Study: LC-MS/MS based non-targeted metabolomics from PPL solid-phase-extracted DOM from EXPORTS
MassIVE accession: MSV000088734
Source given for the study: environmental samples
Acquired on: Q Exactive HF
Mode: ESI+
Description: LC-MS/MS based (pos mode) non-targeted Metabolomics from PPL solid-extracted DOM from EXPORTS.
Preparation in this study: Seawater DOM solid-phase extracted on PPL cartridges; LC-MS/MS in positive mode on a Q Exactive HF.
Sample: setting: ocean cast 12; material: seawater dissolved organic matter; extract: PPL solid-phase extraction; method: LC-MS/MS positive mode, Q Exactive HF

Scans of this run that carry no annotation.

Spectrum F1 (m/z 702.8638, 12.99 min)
mass/charge	Abundance (%)
226.9517	100
90.9772	79
158.9642	63
371.1628	19
303.3226	16
129.9878	15
265.9638	6
383.4584	6
384.9706	5
114.9972	5

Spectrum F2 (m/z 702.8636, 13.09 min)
mass/charge	Abundance (%)
226.9517	100
90.9773	68
158.9641	51
129.9877	18
371.1630	17
80.9483	8
282.2960	4
335.2882	4

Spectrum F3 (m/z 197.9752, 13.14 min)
mass/charge	Abundance (%)
62.9825	100
129.9878	78
142.1591	48
90.9774	13
85.9984	10
171.0153	7
69.0706	6
194.1437	6
88.0146	5
95.9188	5
55.9953	5

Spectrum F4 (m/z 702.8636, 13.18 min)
mass/charge	Abundance (%)
226.9515	100
90.9771	75
158.9642	60
371.1613	23
129.9877	16
217.1708	16
217.1967	13
80.9485	10
265.9623	6
303.3426	6
195.9047	6
642.2245	5
376.3534	5
303.3091	4
87.0927	4

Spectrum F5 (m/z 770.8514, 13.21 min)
mass/charge	Abundance (%)
226.9514	100
90.9772	74
158.9643	71
371.1619	33
217.8505	33
129.9875	19
362.9221	8
265.9624	8
303.3191	8
74.0976	6
161.1042	6
354.9492	6

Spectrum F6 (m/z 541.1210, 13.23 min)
mass/charge	Abundance (%)
541.1210	100
303.3182	14
82.9454	12
80.9482	9
341.9765	7
64.9782	6

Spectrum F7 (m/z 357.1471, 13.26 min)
mass/charge	Abundance (%)
357.1472	100
303.3307	13
158.9166	6
89.8878	5

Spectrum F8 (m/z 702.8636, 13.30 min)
mass/charge	Abundance (%)
226.9516	100
90.9772	77
158.9643	72
371.1639	21
129.9877	15
303.3193	7
362.9236	7
80.9485	5
265.9622	5
546.4395	5
104.0974	4

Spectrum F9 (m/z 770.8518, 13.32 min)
mass/charge	Abundance (%)
226.9515	100
158.9643	56
90.9771	56
371.1632	25
129.9877	16
303.3188	11
362.9245	10
265.9611	7
294.9369	6
431.1219	6
175.1227	6
199.2099	6
585.5795	5
88.9953	5

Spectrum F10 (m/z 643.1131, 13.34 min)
mass/charge	Abundance (%)
371.1629	100
439.1501	13
90.9773	12
371.1123	7
187.8602	5
196.1691	5
188.1458	5
226.0033	4

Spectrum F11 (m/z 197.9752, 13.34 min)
mass/charge	Abundance (%)
62.9824	100
129.9878	77
142.1593	47
85.9980	16
90.9771	8
83.0860	5
69.0705	4

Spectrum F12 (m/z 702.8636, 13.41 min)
mass/charge	Abundance (%)
226.9517	100
90.9771	63
158.9642	47
371.1625	14
129.9877	13
265.9623	5
82.9452	5
298.2511	4

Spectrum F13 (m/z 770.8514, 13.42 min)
mass/charge	Abundance (%)
226.9517	100
158.9640	70
90.9772	67
129.9877	19
371.1628	18
362.9270	10
700.9649	7
375.3986	6
87.9576	6
613.0063	5
766.5748	5
324.1261	5
327.6501	5

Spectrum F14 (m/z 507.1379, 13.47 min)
mass/charge	Abundance (%)
371.1628	100
216.9121	17
311.1261	10
371.1128	5
82.9455	5
412.1886	4
80.9485	4
90.9769	4

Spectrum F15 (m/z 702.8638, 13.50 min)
mass/charge	Abundance (%)
226.9515	100
90.9772	78
158.9640	69
129.9876	15
371.1623	13
303.3166	8
303.3547	6
80.9483	5
362.9229	5
302.6986	5
62.9821	5

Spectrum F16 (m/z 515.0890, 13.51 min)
mass/charge	Abundance (%)
311.1262	100
142.9389	21
217.7804	15
217.8048	8
303.3171	7
429.4070	6
90.9774	6
235.7428	5
245.8874	5
98.9257	5
440.5185	5
72.0468	5

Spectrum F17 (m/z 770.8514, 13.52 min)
mass/charge	Abundance (%)
226.9517	100
90.9772	64
158.9641	51
217.1522	23
129.9879	15
371.1606	14
362.9257	12
217.1264	10
303.3234	9
265.9632	7
294.9412	7
327.3450	5
113.8831	5
161.1561	5
184.9310	5

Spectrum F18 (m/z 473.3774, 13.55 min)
mass/charge	Abundance (%)
74.0970	100
217.8861	31
303.3396	11
57.0708	9
64.0078	7
244.0228	7

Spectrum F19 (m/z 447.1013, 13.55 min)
mass/charge	Abundance (%)
311.1264	100
142.9387	40
217.2711	11
90.9772	11
303.3224	5

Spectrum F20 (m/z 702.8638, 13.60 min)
mass/charge	Abundance (%)
226.9516	100
90.9772	77
158.9642	61
371.1616	15
129.9876	13
303.3262	8
362.9269	5
265.9623	5
80.9483	5
152.9003	4

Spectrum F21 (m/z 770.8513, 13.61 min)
mass/charge	Abundance (%)
226.9515	100
90.9771	64
158.9638	50
129.9877	16
371.1628	15
362.9262	11
80.9489	6
156.1750	5
294.9399	5
480.2511	5
557.7953	5
150.0625	5
306.9771	5
377.4316	5
114.1217	4
154.9570	4

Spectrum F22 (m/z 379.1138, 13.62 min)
mass/charge	Abundance (%)
311.1264	100
142.9387	61
217.1465	12
352.1516	6
90.9773	6
303.3307	5
311.0855	4

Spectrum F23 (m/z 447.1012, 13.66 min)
mass/charge	Abundance (%)
311.1265	100
142.9390	35
90.9771	16
106.9506	11
317.1364	6
128.8765	6
181.0508	5

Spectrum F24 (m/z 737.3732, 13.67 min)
mass/charge	Abundance (%)
737.3726	100
74.0971	32
617.4248	25
57.0706	5
81.9283	4
63.8994	3
218.0259	3
52.9358	2

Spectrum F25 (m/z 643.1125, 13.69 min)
mass/charge	Abundance (%)
371.1627	100
90.9774	11
439.1482	10
74.0972	8
311.1299	6
412.1851	6
153.9850	5

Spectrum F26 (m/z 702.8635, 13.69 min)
mass/charge	Abundance (%)
226.9516	100
90.9771	71
158.9643	55
216.8516	27
371.1630	17
129.9874	12
303.3156	7
362.9248	5
80.9480	4

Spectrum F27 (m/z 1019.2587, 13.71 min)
mass/charge	Abundance (%)
1019.2575	100
216.9708	24
216.9444	18
303.3311	14
570.4711	6
451.0800	6
216.2214	6

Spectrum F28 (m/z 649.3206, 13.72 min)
mass/charge	Abundance (%)
649.3176	100
529.3698	20
303.3095	8
639.7751	5
142.9377	4
221.9647	4
198.2229	4
208.9842	4
385.3638	4

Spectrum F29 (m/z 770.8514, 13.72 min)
mass/charge	Abundance (%)
226.9516	100
90.9772	68
158.9642	64
371.1609	19
129.9879	16
362.9257	11
265.9620	8
294.9402	6
207.0059	5
176.8922	5
720.8815	5

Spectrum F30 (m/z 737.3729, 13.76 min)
mass/charge	Abundance (%)
737.3726	100
617.4236	27
74.0971	19
81.9284	3
57.0707	3
489.0378	3
395.2874	3
438.5025	3

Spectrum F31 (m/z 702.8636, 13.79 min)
mass/charge	Abundance (%)
226.9514	100
90.9772	81
158.9643	66
371.1631	17
129.9880	16
303.3345	7
355.1527	5
362.9239	5
146.9652	4
685.9324	4

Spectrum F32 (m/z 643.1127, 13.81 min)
mass/charge	Abundance (%)
371.1626	100
90.9774	17
303.3195	10
439.1520	10
320.3432	7
357.6587	6
74.0974	6
94.9459	5

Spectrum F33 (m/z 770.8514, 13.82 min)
mass/charge	Abundance (%)
226.9518	100
158.9642	55
90.9772	54
371.1637	14
129.9881	12
362.9269	11
74.0969	7
265.9612	6
676.3304	5
310.8479	4

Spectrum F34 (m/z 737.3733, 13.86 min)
mass/charge	Abundance (%)
737.3730	100
617.4225	22
74.0971	12
222.0401	6
222.0192	5
458.3797	5
131.1508	4
306.0834	4
81.9280	4
535.8106	4
84.8962	3

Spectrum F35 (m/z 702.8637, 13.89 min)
mass/charge	Abundance (%)
226.9516	100
90.9771	75
158.9641	73
371.1621	18
129.9884	15
265.9616	7
355.1515	6
362.9268	6
294.9399	5
304.9737	5
80.9487	4
62.9821	4

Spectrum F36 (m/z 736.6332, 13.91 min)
mass/charge	Abundance (%)
736.6326	100
457.3762	39
455.3592	34
74.0970	32
57.0706	5
228.0645	5
76.0991	4
619.3895	4
360.3445	4
245.1545	4
201.1830	4
218.1949	4
148.8583	4
189.1450	4

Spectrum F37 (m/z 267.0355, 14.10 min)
mass/charge	Abundance (%)
73.0474	100
91.0579	90
229.0020	32
252.9839	25
265.0204	25
267.0350	21
251.0050	13
114.0732	9
227.0227	8
255.2526	6
67.0623	6

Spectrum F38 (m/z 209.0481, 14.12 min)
mass/charge	Abundance (%)
125.0825	100
111.0669	48
209.0486	23
167.0926	11
145.1014	9

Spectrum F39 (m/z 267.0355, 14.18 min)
mass/charge	Abundance (%)
73.0474	100
91.0579	84
229.0015	32
252.9833	25
267.0352	21
265.0201	20
227.0228	9
251.0030	8
247.0124	5
248.9881	4
225.0428	4
211.0275	4

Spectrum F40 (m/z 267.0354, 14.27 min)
mass/charge	Abundance (%)
73.0474	100
91.0579	93
229.0014	37
252.9834	28
267.0355	25
265.0197	24
227.0226	11
251.0050	8
247.0121	7
225.0415	6
211.0280	6
248.9899	5

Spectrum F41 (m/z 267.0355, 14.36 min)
mass/charge	Abundance (%)
73.0474	100
91.0579	93
229.0016	41
252.9835	32
265.0194	25
267.0352	24
227.0226	14
251.0049	9
225.0426	8
211.0273	7
247.0125	6
248.9902	5
114.0734	5

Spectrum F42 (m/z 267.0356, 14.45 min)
mass/charge	Abundance (%)
73.0475	100
91.0579	90
229.0015	36
252.9833	27
265.0198	20
267.0351	20
227.0226	10
247.0139	8
225.0421	7
251.0028	7
248.9874	7
211.0276	5

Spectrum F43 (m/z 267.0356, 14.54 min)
mass/charge	Abundance (%)
73.0474	100
91.0579	89
229.0019	35
252.9834	25
265.0198	20
267.0351	19
227.0224	11
251.0046	8
247.0125	7
211.0272	6
114.0742	6
225.0434	5
248.9897	4

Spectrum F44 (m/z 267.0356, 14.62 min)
mass/charge	Abundance (%)
73.0475	100
91.0579	89
229.0025	39
252.9836	28
265.0189	22
267.0354	20
227.0227	13
251.0035	9
225.0420	7
114.0734	6
247.0121	5
211.0279	4
219.8766	4
248.9894	4

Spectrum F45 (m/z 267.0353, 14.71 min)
mass/charge	Abundance (%)
73.0474	100
91.0578	87
229.0015	37
252.9834	27
265.0197	24
267.0347	22
227.0226	11
251.0041	9
211.0271	6
225.0430	6
247.0118	6
248.9891	5
114.0733	5

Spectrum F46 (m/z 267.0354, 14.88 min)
mass/charge	Abundance (%)
73.0474	100
91.0578	87
229.0015	38
252.9832	26
267.0353	23
265.0195	22
227.0222	11
251.0051	7
225.0427	6
247.0129	5
211.0271	5
248.9899	4

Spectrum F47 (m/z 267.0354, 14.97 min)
mass/charge	Abundance (%)
73.0474	100
91.0578	90
229.0014	39
252.9833	28
265.0200	21
267.0351	20
227.0224	12
251.0045	9
225.0427	7
211.0266	6
114.0740	5
248.9883	5
247.0132	4

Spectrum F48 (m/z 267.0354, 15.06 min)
mass/charge	Abundance (%)
73.0474	100
91.0579	87
229.0015	38
252.9833	26
265.0201	24
267.0350	23
227.0227	13
225.0424	8
251.0039	8
248.9886	7
211.0269	6
247.0126	5

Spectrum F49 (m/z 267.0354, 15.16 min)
mass/charge	Abundance (%)
73.0474	100
91.0579	92
229.0015	40
252.9833	27
267.0351	24
265.0197	22
227.0225	10
251.0047	8
211.0272	7
247.0131	6
225.0422	5
114.0735	5

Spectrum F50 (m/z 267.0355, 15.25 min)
mass/charge	Abundance (%)
73.0475	100
91.0579	91
229.0016	37
252.9834	28
265.0199	22
267.0350	22
227.0222	11
251.0041	7
211.0266	6
247.0128	6
225.0433	5
248.9886	5
114.0735	4

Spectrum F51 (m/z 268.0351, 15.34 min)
mass/charge	Abundance (%)
73.0474	100
91.0579	100
266.0203	36
230.0022	36
253.9843	34
268.0364	30
92.0579	23
229.0009	19
74.0468	19
71.0059	14
74.0513	14
252.0046	11
228.0234	9
248.0129	9
226.0450	7
212.0274	6
249.9906	6
92.0631	6
227.0216	5
114.0734	5

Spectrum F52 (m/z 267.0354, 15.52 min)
mass/charge	Abundance (%)
73.0474	100
91.0579	85
229.0016	37
252.9835	25
267.0352	22
265.0199	21
227.0223	10
251.0049	7
225.0425	7
211.0272	6
114.0736	6
247.0122	5
248.9901	5

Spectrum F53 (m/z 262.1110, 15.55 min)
mass/charge	Abundance (%)
239.0945	100
73.0475	45
91.0578	42
221.0854	12
237.1680	7
201.9910	6
119.9448	6
93.9725	6

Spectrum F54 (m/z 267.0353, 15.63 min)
mass/charge	Abundance (%)
73.0474	100
91.0579	90
229.0016	37
252.9832	26
265.0198	23
267.0353	23
227.0224	11
251.0047	9
225.0426	7
211.0271	6
247.0129	6
248.9881	4
114.0741	4

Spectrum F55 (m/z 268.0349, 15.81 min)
mass/charge	Abundance (%)
73.0474	100
91.0579	83
253.9833	33
230.0018	27
266.0199	27
74.0468	26
268.0361	24
92.0561	18
229.0006	15
252.0049	12
74.0508	11
71.0052	11
228.0223	9
249.9897	8
226.0441	6
251.9709	6
71.0102	6
241.9453	5
114.0737	5
212.0264	5
248.0106	5
92.0625	5

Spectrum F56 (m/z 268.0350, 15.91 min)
mass/charge	Abundance (%)
91.0579	100
73.0474	96
230.0019	40
253.9833	38
268.0359	30
266.0199	28
74.0472	27
92.0577	19
229.0014	19
71.0058	14
74.0512	14
228.0224	11
252.0059	10
92.0628	8
212.0278	7
248.0119	6
241.9490	5
226.0451	5
252.9810	5
227.0221	5
247.0123	4

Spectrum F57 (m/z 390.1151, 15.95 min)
mass/charge	Abundance (%)
283.0305	100
285.0455	55
219.8383	10
266.9998	5
269.0114	5
301.0424	5
73.0474	5

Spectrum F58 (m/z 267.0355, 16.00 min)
mass/charge	Abundance (%)
73.0474	100
91.0579	86
229.0017	33
252.9834	25
267.0352	21
265.0197	19
227.0225	10
251.0041	7
247.0129	7
211.0272	5
225.0433	5
